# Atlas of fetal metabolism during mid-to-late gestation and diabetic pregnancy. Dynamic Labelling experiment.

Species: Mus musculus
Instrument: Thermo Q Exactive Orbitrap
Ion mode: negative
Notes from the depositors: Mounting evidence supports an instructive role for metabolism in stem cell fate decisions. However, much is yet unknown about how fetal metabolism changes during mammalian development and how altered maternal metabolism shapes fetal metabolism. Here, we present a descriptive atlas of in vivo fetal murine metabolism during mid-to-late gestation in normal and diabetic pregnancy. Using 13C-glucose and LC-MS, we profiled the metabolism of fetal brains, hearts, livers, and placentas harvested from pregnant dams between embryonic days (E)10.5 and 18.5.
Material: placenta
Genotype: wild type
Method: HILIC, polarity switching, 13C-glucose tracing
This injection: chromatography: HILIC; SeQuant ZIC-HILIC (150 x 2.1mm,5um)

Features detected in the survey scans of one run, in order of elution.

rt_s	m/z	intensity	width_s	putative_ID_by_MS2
553	135.0173	2.4e5	23
556	629.1328	6.7e5	22
556	423.0210	6.6e5	26
556	349.0205	6.4e5	13
556	560.1383	5.8e5	19
563	289.0322	9.4e5	22
563	196.9943	2.3e5	23
566	207.0135	1.4e6	29
566	426.0210	1.1e6	19
566	625.9454	4.1e5	23
566	307.1502	3.4e5	19
569	505.9865	1.4e7	19
569	565.0458	1.3e7	20	Uridine diphosphate glucose, C15H24N2O17P2 [M-H]-
569	135.0284	1.0e7	39
569	314.0179	2.6e6	26
569	571.0659	2.6e6	20
569	568.0557	2.0e6	20
569	665.2126	1.0e6	26
569	242.0330	5.8e5	26
569	527.9689	5.5e5	19
569	535.0353	3.3e5	23
569	282.0195	2.5e5	20
572	124.0060	7.8e6	26
572	152.9849	7.7e6	26
572	195.9909	5.9e6	23
572	152.0009	3.9e6	26
572	482.1005	1.1e6	20
572	404.0127	5.1e5	23
572	197.9867	2.7e5	23
576	241.0109	1.3e6	23
576	587.0278	3.1e5	23
579	402.9936	2.7e6	20
582	362.0497	1.9e6	24
586	265.0419	4.4e5	20
586	254.9809	3.9e5	31
586	132.0288	3.8e5	20
589	259.0217	3.3e6	20
589	425.0795	6.1e5	17
589	174.9457	5.6e5	34
589	234.9127	3.0e5	27
593	184.9845	3.2e6	24
593	187.9945	7.2e5	24
593	241.0586	5.5e5	27
593	262.9623	3.7e5	20
596	275.0877	6.4e5	17
596	226.9408	4.6e5	17
596	246.0611	2.6e5	17
599	303.0826	6.6e5	17
599	194.9047	5.1e5	34
599	285.0721	3.7e5	17
599	827.2656	2.3e5	24
603	146.0445	1.9e6	17
603	128.0340	5.6e5	24
603	88.9866	5.0e5	10
603	402.0096	3.9e5	17
603	165.0392	3.8e5	24
603	313.0033	3.2e5	27
603	190.0346	2.7e5	17
603	102.0547	2.5e5	24
606	166.0531	1.3e6	57
610	288.9491	9.6e5	20
610	210.9713	4.4e5	24
610	289.0671	3.2e5	20
610	271.0566	2.7e5	17
613	96.9588	1.8e6	10
613	287.9527	2.3e5	20
616	270.9385	2.3e5	24
620	194.9264	2.4e6	13
620	216.9084	1.1e6	16
620	98.9545	8.0e5	23
620	118.9406	6.8e5	23
620	588.0733	6.5e5	20
620	264.9418	4.2e5	13
620	176.9252	2.3e5	13
623	166.9738	8.0e5	20
626	94.9792	2.1e6	63
626	535.0826	8.8e5	16
626	138.9693	5.7e5	23
630	611.1426	2.1e7	17
630	305.0679	3.9e6	17
630	709.1100	3.0e6	17	C38H22FN6O4S2-
630	482.9597	2.4e6	17
630	633.1245	1.2e6	20
630	174.9361	1.1e6	23
630	252.9139	1.1e6	20
630	731.0923	5.7e5	17
630	306.0661	3.1e5	13
630	272.0881	2.4e5	17
633	194.9046	5.0e5	13
636	261.0721	4.8e5	13
636	554.1212	3.5e5	17
636	655.1065	3.3e5	23
636	247.0562	2.5e5	13
636	229.0455	2.2e5	13
640	442.0155	1.0e6	20
640	336.0149	3.2e5	17
643	129.0179	1.2e6	23
643	173.0078	1.1e6	27
643	85.0281	3.9e5	26
646	640.1378	3.9e5	23
650	191.0184	3.2e7	23
650	111.0073	6.2e6	23
650	112.0107	1.4e6	23
650	294.9924	1.2e6	23
650	113.0140	7.3e5	20
650	372.9692	7.2e5	20
650	481.9754	6.8e5	20
650	87.0073	6.3e5	23
650	195.0321	3.0e5	23
650	293.9962	3.0e5	23
653	604.0678	1.9e6	16
653	610.0878	3.0e5	16
653	607.0778	2.5e5	16
656	626.0497	3.2e5	16
659	338.9875	1.5e6	20
659	345.0076	3.1e5	20
663	360.9696	3.2e5	20
669	304.0777	5.3e5	16
672	159.1125	2.9e5	17
672	286.0673	2.8e5	16
676	304.0601	2.6e5	17
676	740.1853	2.3e5	17
686	521.9815	8.1e5	17
689	543.9636	2.3e5	17
699	579.0251	5.4e5	17
709	323.1450	8.1e5	20
709	485.1972	2.7e5	17
713	319.0624	8.5e5	20
713	169.0969	5.0e5	67
713	265.0564	3.3e5	20
713	170.9956	2.5e5	233
716	145.0968	1.4e7	17
716	313.1849	1.6e6	20
716	185.0895	4.3e5	20
719	94.9792	2.4e6	66
739	173.1031	5.4e6	16
739	172.9567	2.3e6	53
739	131.0812	2.1e6	16
739	154.9460	1.7e6	53
739	195.0851	9.9e5	16
739	178.0585	6.6e5	16
739	369.1967	6.1e5	16
739	235.0778	3.7e5	23
752	320.0613	5.7e6	13
752	302.0509	5.0e6	13
752	240.0505	1.7e6	13
752	342.0431	1.3e6	17	C11H13NNaO10-
752	364.0252	4.3e5	17
752	110.0233	3.5e5	13
755	194.9047	1.7e6	68
755	116.9272	1.2e6	105
755	272.8825	3.4e5	57
755	195.9047	2.6e5	68
762	187.1189	9.9e5	16
779	232.9237	5.1e5	120
800	166.0531	1.9e6	293
810	94.9792	2.4e6	115
814	162.9590	2.4e5	82
831	328.9241	2.5e5	133
862	94.9792	2.4e6	75
919	94.9793	2.1e6	30
926	824.7227	9.9e5	27
926	718.7584	7.0e5	27
926	80.0103	6.8e5	24
926	930.6866	6.7e5	24
926	632.7905	5.5e5	24
926	665.7765	4.7e5	27
926	559.8122	4.3e5	27
926	685.7725	4.2e5	27
926	579.8085	3.6e5	27
926	738.7547	3.4e5	24
926	771.7404	3.3e5	20
926	791.7366	2.8e5	24
926	897.7006	2.5e5	20
929	612.7943	1.3e6	31
929	347.8845	9.1e5	34
929	367.8807	9.1e5	31
929	877.7044	2.5e5	20
929	844.7186	2.5e5	20
932	228.9309	1.9e7	17
932	162.9587	1.9e7	17
932	122.9661	1.4e7	17
932	188.9380	9.3e6	17
932	334.8951	6.4e6	17
932	140.9767	6.3e6	21
932	400.8665	5.3e6	24
932	294.9026	5.2e6	17
932	100.9842	5.0e6	24
932	206.9487	3.7e6	17
932	268.9236	2.4e6	17
932	277.9238	2.2e6	17
932	171.9590	2.1e6	17
932	312.9133	1.9e6	17
932	440.8589	1.8e6	27
932	184.9666	1.5e6	21
932	237.9311	1.4e6	17
932	166.9560	1.4e6	17
932	343.8952	1.0e6	17
932	96.9868	9.9e5	17
932	506.8301	8.8e5	31
932	145.9821	8.7e5	17
932	546.8228	5.3e5	31
932	286.9242	2.9e5	17
932	202.9513	2.8e5	17
932	180.9594	2.4e5	17
932	211.9517	2.3e5	14
932	272.9209	2.3e5	17
943	416.8406	7.8e5	11
943	244.9048	7.7e5	14
943	310.8767	6.0e5	14
943	350.8689	5.3e5	11
943	144.9740	5.0e5	38
943	456.8330	3.4e5	11
943	522.8042	2.4e5	11
946	204.9121	1.5e6	17
946	260.8789	6.5e5	14
946	178.9327	3.4e5	17
950	138.9401	1.4e6	28
950	342.8242	4.0e5	14
950	156.9506	4.0e5	28
950	182.9300	3.8e5	28
950	480.7359	2.5e5	10
950	200.9407	2.3e5	28
953	220.8862	3.8e6	21
953	72.9683	3.2e6	24
956	236.8602	2.1e7	17
956	116.9581	1.6e7	24
956	160.9481	5.6e6	24
956	154.9140	4.7e6	17
956	198.9041	4.6e6	17
956	292.8268	4.3e6	17
956	139.9741	4.2e6	24
956	95.9843	3.3e6	24
956	374.7720	2.6e6	17
956	336.8164	1.3e6	17
956	276.8528	1.2e6	21
956	430.7382	1.1e6	17
956	216.9147	9.5e5	17
956	358.7982	9.0e5	28
956	301.8270	8.0e5	17
956	512.6834	7.8e5	17
956	172.9246	5.7e5	17
956	414.7645	5.1e5	28
956	177.9301	4.5e5	17
956	254.8708	4.5e5	17
956	298.8606	3.9e5	17
956	338.8140	3.9e5	17
956	496.7099	3.6e5	28
956	357.7932	3.6e5	17
956	474.7279	3.6e5	17
956	436.7722	3.2e5	17
956	240.8564	3.0e5	17
956	210.8807	3.0e5	17
956	141.9722	3.0e5	24
956	74.9664	2.5e5	21
956	568.6497	2.4e5	17
956	650.5955	2.2e5	17
960	612.6395	2.3e5	17
970	480.7360	2.4e5	17
974	342.8243	4.2e5	17
974	398.7906	3.1e5	14
977	260.8790	5.2e5	18
977	382.8168	2.8e5	14
981	204.9122	8.7e5	31
981	326.8506	4.1e5	18
981	366.8428	2.8e5	17
981	432.8141	2.3e5	21
984	244.9049	6.3e5	42
984	310.8768	4.5e5	45
988	350.8690	3.1e5	42
988	416.8404	2.6e5	38
1005	188.9381	4.2e5	141
1005	294.9027	3.1e5	124
1008	94.9916	4.3e5	83
1008	334.8952	3.7e5	117
1008	122.9662	3.4e5	201
1008	140.9768	2.5e5	205
1008	400.8666	2.3e5	83
1012	94.9793	2.0e6	28
1012	228.9309	9.1e5	134
1012	162.9589	7.2e5	188
1046	94.9916	5.4e5	37
1060	94.9916	5.7e5	14
1118	94.9916	7.1e5	58
1156	94.9916	8.1e5	37
1156	116.9272	8.0e5	164
1156	194.9047	6.4e5	164
1172	94.9793	1.9e6	13
1265	94.9916	1.0e6	110
1265	314.8851	3.5e5	318
1295	94.9916	1.0e6	17
1305	254.9183	3.9e5	335
1341	120.9709	2.3e5	345
1345	94.9916	1.1e6	73
1345	154.9584	5.5e5	274
1345	172.9690	3.0e5	280
1348	250.9469	5.8e5	263
1348	406.9011	5.0e5	53
1351	328.9241	6.2e5	229
1378	172.9567	1.3e6	23
1378	154.9460	9.1e5	23
1378	232.9236	2.6e5	20
1378	109.0393	2.2e5	66
1381	255.2321	1.8e6	17
1381	235.1205	1.7e6	13
1381	283.2634	1.1e6	17
1381	292.1911	3.0e5	13
1381	311.1678	2.7e5	13
1381	221.1536	2.6e5	13
1381	277.1834	2.3e5	17
1384	94.9793	2.4e6	146
1384	170.9955	5.6e5	26
1384	148.9512	5.4e5	13
1388	205.1586	4.0e5	13
1388	336.3261	2.8e5	10
1398	94.9792	2.5e6	53
1404	135.9437	4.3e5	107
1454	94.9792	1.9e6	70
1612	94.9792	1.1e6	23
